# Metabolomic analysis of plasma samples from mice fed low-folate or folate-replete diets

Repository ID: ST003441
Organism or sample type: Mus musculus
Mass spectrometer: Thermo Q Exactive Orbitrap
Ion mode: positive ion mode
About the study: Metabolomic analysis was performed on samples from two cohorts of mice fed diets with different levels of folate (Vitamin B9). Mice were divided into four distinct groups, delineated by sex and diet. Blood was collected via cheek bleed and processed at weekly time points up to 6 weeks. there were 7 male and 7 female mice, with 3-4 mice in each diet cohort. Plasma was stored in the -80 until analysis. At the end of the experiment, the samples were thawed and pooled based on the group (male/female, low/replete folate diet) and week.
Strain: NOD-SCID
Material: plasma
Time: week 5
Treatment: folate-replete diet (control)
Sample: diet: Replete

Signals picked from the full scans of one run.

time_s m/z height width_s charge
1117 212.176 8.7e4 24 -
1117 232.040 7.8e4 30 -
1117 374.828 6.7e4 22 -
1118 266.152 8.7e4 35 -
1118 616.705 8.4e4 16 -
1118 129.066 6.4e4 12 -
1119 190.050 6.8e4 38 -
1121 212.014 8.2e4 22 -
1121 253.052 6.7e4 36 -
1124 135.109 7.3e4 6 -
1127 116.115 7.2e4 59 -
1128 149.060 1.1e5 117 -
1129 205.086 1.1e5 116 -
1129 461.139 7.9e4 38 -
1130 212.081 1.0e5 13 -
1130 158.118 5.9e4 22 -
1131 462.146 6.1e4 70 -
1131 290.087 6.0e4 27 -
1133 235.913 9.6e4 104 -
1133 393.290 6.2e4 15 -
1134 228.196 2.6e5 108 -
1134 99.055 6.3e4 39 -
1135 209.069 1.3e5 86 -
1135 218.896 8.8e4 45 -
1135 312.900 6.0e4 16 -
1136 673.229 1.5e5 100 -
1136 123.055 1.2e5 126 -
1136 212.112 6.8e4 7 -
1139 136.062 7.0e4 77 -
1140 135.107 1.2e5 31 -
1140 390.877 7.8e4 74 -
1141 135.097 1.3e5 8 -
1141 138.055 1.1e5 111 -
1141 181.939 9.1e4 33 -
1141 447.347 7.3e4 29 -
1141 873.561 6.8e4 11 -
1141 353.207 5.9e4 27 -
1142 168.138 2.1e5 110 -
1142 123.964 8.4e4 116 -
1144 213.094 2.0e5 62 -
1144 212.104 2.0e5 58 -
1144 233.915 9.9e4 109 -
1144 157.170 6.0e4 15 -
1145 178.123 7.0e4 22 -
1145 198.113 6.9e4 41 -
1145 460.822 6.5e4 12 -
1145 202.934 6.1e4 36 -
1146 277.199 8.1e4 97 -
1146 220.182 6.0e4 41 -
1147 296.051 8.2e4 68 -
1147 97.040 7.8e4 109 -
1150 161.096 7.4e4 86 -
1151 234.918 3.6e5 68 -
1151 218.949 8.4e4 74 -
1151 164.930 8.0e4 64 -
1152 194.118 2.3e5 99 -
1153 212.105 2.7e5 96 -
1153 186.944 1.6e5 68 -
1153 135.096 1.3e5 40 -
1153 420.332 7.7e4 25 -
1153 136.950 6.9e4 64 -
1153 151.097 6.7e4 90 -
1154 873.422 1.3e5 10 -
1154 893.939 1.3e5 12 -
1154 244.933 8.2e4 57 -
1156 212.179 1.3e5 17 -
1156 144.066 8.7e4 109 -
1156 378.874 8.3e4 70 -
1156 213.160 7.8e4 42 -
1156 154.086 6.5e4 53 -
1157 212.112 6.9e4 50 -
1157 250.178 6.7e4 16 -
1158 313.176 1.4e5 93 -
1158 128.082 7.2e4 85 -
1159 405.199 3.4e5 65 -
1159 212.176 1.3e5 62 -
1159 226.937 7.6e4 70 -
1159 119.086 6.0e4 34 -
1161 186.124 1.5e5 117 -
1161 128.071 8.5e4 108 -
1161 268.893 8.4e4 68 -
1162 360.864 6.0e4 23 -
1165 111.055 1.4e5 262 -
1165 135.096 1.3e5 46 -
1165 331.002 8.2e4 109 -
1165 218.936 6.9e4 38 -
1165 136.108 6.6e4 7 -
1167 123.040 2.0e5 84 -
1167 173.137 9.5e4 104 -
1167 290.087 6.1e4 12 -
1168 74.096 1.1e5 117 -
1168 189.113 9.4e4 108 -
1168 202.069 7.7e4 50 -
1169 383.217 2.9e5 97 -
1169 226.180 8.2e4 86 -
1170 166.123 7.2e4 12 -
1171 217.107 1.1e5 69 -
1171 162.076 9.5e4 111 -
1171 252.025 6.7e4 64 -
1173 90.091 3.9e5 277 -
1173 91.075 8.6e4 51 -
1173 171.100 7.1e4 44 -
1173 102.091 6.8e4 90 -
1173 158.118 6.2e4 63 -
1174 297.960 1.3e5 64 -
1174 74.060 1.1e5 114 -
1174 382.877 8.3e4 48 -
1174 129.066 7.7e4 75 -
1174 139.112 7.2e4 19 -
1174 146.926 6.0e4 10 -
1175 197.017 1.3e5 64 -
1175 172.153 9.3e4 111 -
1175 170.118 8.0e4 52 -
1175 178.123 6.9e4 41 -
1176 212.081 1.4e5 46 -
1176 126.055 9.3e4 104 -
1176 198.112 6.6e4 42 -
1176 96.064 6.4e4 50 -
1177 152.047 3.2e5 120 -
1177 172.116 1.5e5 77 -
1177 166.975 9.9e4 73 -
1177 125.107 8.6e4 98 -
1177 158.081 6.2e4 52 -
1179 112.087 6.2e5 120 -
1179 212.033 1.8e5 73 -
1180 241.155 1.5e5 93 -
1180 422.866 7.4e4 61 -
1181 139.050 1.2e5 93 -
1181 113.071 1.0e5 117 -
1181 96.957 7.0e4 64 -
1181 413.266 6.4e4 31 -
1182 213.094 2.3e5 29 -
1182 135.107 1.6e5 58 -
1182 212.014 1.4e5 75 -
1182 120.024 1.4e5 79 -
1182 137.096 7.2e4 71 -
1182 116.115 6.7e4 33 -
1182 203.053 6.0e4 25 -
1184 296.926 2.0e5 67 -
1184 365.207 1.7e5 91 -
1184 97.991 1.2e5 74 -
1184 249.185 8.4e4 108 -
1184 190.050 6.6e4 44 -
1185 163.075 9.1e4 106 -
1185 256.984 9.0e4 53 -
1185 384.221 8.2e4 77 -
1185 236.082 6.7e4 59 -
1185 420.332 6.7e4 22 -
1185 352.909 6.7e4 13 -
1186 215.094 1.7e5 75 -
1186 261.121 1.2e5 46 -
1186 304.899 7.8e4 65 -
1187 99.055 7.0e4 52 -
1187 124.039 6.5e4 8 -
1188 126.066 6.4e4 39 -
1190 400.244 1.5e5 88 -
1190 257.149 1.5e5 79 -
1190 174.001 9.5e4 65 -
1191 104.071 3.6e5 79 -
1191 155.107 2.8e5 119 -
1191 156.077 1.9e5 82 -
1191 109.101 1.9e5 94 -
1191 173.117 1.1e5 77 -
1191 135.143 8.3e4 81 -
1191 195.123 8.0e4 90 -
1191 164.067 7.7e4 44 -
1191 183.102 6.8e4 29 -
1192 162.929 1.3e5 64 -
1192 872.993 1.3e5 17 -
1192 212.011 1.1e5 15 -
1192 274.994 9.0e4 52 -
1192 406.203 8.6e4 68 -
1192 166.144 7.8e4 11 -
1192 142.086 7.4e4 97 -
1193 445.165 4.2e5 57 -
1193 168.069 3.3e5 79 -
1193 143.040 3.0e5 92 -
1193 154.044 1.1e5 112 -
1193 141.051 6.3e4 24 -
1194 194.085 4.1e5 85 -
1194 873.134 7.4e4 12 -
1196 351.937 2.2e5 51 -
1196 233.968 1.8e5 45 -
1196 212.177 1.6e5 18 -
1197 198.001 2.1e5 45 -
1197 375.937 1.5e5 51 -
1197 352.921 1.5e5 38 -
1197 118.094 1.1e5 120 -
1197 135.097 1.0e5 7 -
1197 434.334 9.0e4 110 -
1197 151.112 8.3e4 109 -
1197 212.078 7.7e4 15 -
1197 172.097 6.1e4 34 -
1198 236.073 3.6e5 67 -
1198 274.944 2.3e5 54 -
1198 274.932 1.2e5 51 -
1198 873.275 1.1e5 16 -
1198 251.047 7.3e4 45 -
1198 352.909 6.6e4 5 -
1198 293.934 6.5e4 35 -
